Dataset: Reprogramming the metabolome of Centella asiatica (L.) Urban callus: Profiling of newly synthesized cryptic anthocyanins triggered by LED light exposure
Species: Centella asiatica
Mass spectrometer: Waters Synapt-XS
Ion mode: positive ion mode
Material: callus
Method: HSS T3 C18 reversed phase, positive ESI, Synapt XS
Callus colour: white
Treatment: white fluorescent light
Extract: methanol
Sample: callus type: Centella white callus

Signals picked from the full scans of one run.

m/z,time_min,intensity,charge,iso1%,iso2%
259.155,2.70,4.5e2,-,-,-
337.142,2.70,4.2e2,-,-,-
317.112,2.70,3.9e2,-,-,-
219.155,2.70,2.9e2,-,-,-
472.191,2.70,2.4e2,-,-,-
243.128,2.70,2.2e2,-,-,-
352.191,2.70,3.0e2,-,-,-
423.237,2.70,2.5e2,-,-,-
217.175,2.71,2.7e2,-,-,-
158.975,2.71,2.6e2,-,-,-
224.149,2.71,2.3e2,-,-,-
342.170,2.71,2.9e2,-,-,-
371.136,2.72,3.2e2,-,-,-
280.125,2.72,2.4e2,-,-,-
252.091,2.72,3.9e2,-,-,-
171.165,2.72,2.3e2,-,-,-
158.018,2.74,2.6e2,-,-,-
247.151,2.74,8.1e2,-,-,-
217.173,2.74,2.2e2,-,-,-
167.104,2.75,2.5e2,-,-,-
224.149,2.76,2.3e2,-,-,-
259.153,2.77,5.5e2,-,-,-
266.151,2.79,2.2e2,-,-,-
256.200,2.82,6.2e2,-,-,-
266.146,2.82,3.3e2,-,-,-
171.165,2.83,2.2e2,-,-,-
224.150,2.83,3.0e2,-,-,-
275.136,2.84,3.8e2,-,-,-
256.199,2.86,6.0e2,-,-,-
245.119,2.86,7.1e2,-,-,-
245.117,2.87,7.3e2,-,-,-
270.179,2.90,2.2e2,-,-,-
183.002,2.90,2.9e2,-,-,-
371.282,2.91,2.8e2,-,-,-
224.094,2.91,2.3e2,-,-,-
224.150,2.93,2.5e2,-,-,-
171.165,2.93,2.5e2,-,-,-
371.273,2.94,5.1e2,-,-,-
252.095,2.94,4.7e2,-,-,-
195.133,2.96,6.4e2,-,-,-
280.124,2.98,2.2e2,-,-,-
224.146,2.99,2.2e2,-,-,-
252.092,2.99,3.5e2,-,-,-
280.120,3.01,3.2e2,-,-,-
158.017,3.05,3.2e2,-,-,-
224.149,3.06,2.6e2,-,-,-
312.155,3.06,3.4e2,-,-,-
247.152,3.06,2.9e2,-,-,-
228.072,3.08,4.9e2,-,-,-
195.135,3.09,2.6e2,-,-,-
280.123,3.09,2.6e2,-,-,-
347.126,3.10,2.7e2,-,-,-
183.003,3.10,2.3e2,-,-,-
224.152,3.14,2.5e2,-,-,-
158.976,3.15,3.0e2,-,-,-
279.182,3.15,2.4e2,-,-,-
311.153,3.19,5.3e2,-,-,-
224.149,3.19,2.4e2,-,-,-
280.123,3.20,2.9e2,-,-,-
171.165,3.20,2.6e2,-,-,-
263.159,3.20,2.6e2,-,-,-
289.120,3.20,2.5e2,-,-,-
347.173,3.21,3.3e2,-,-,-
247.150,3.23,2.4e2,-,-,-
281.175,3.24,6.0e2,-,-,-
418.240,3.26,3.2e2,1,40,-
263.163,3.26,2.3e2,-,-,-
508.245,3.27,3.2e2,-,-,-
446.267,3.27,2.8e2,-,-,-
418.244,3.28,3.4e2,-,-,-
363.100,3.28,5.0e2,-,-,-
470.207,3.28,2.2e2,-,-,-
492.255,3.28,2.2e2,-,-,-
207.132,3.29,3.7e2,-,-,-
245.120,3.30,3.0e2,-,-,-
280.120,3.31,2.4e2,-,-,-
391.124,3.33,5.3e2,-,-,-
418.174,3.34,6.5e2,1,29,-
245.118,3.37,6.5e2,-,-,-
347.124,3.37,2.7e2,-,-,-
245.121,3.40,3.1e2,-,-,-
256.199,3.40,2.6e2,-,-,-
207.134,3.41,3.1e2,-,-,-
347.130,3.41,3.0e2,-,-,-
280.124,3.46,3.0e2,-,-,-
298.142,3.46,4.1e2,-,-,-
281.173,3.47,2.5e2,-,-,-
347.135,3.49,2.8e2,-,-,-
280.119,3.49,2.4e2,-,-,-
158.015,3.52,2.4e2,-,-,-
280.123,3.54,3.0e2,-,-,-
200.004,3.54,2.3e2,-,-,-
200.007,3.57,3.0e2,-,-,-
254.180,3.57,2.3e2,-,-,-
224.149,3.57,2.6e2,-,-,-
347.135,3.59,3.7e2,-,-,-
158.016,3.59,2.4e2,-,-,-
171.165,3.60,2.5e2,-,-,-
221.114,3.61,2.6e2,-,-,-
183.001,3.61,2.4e2,-,-,-
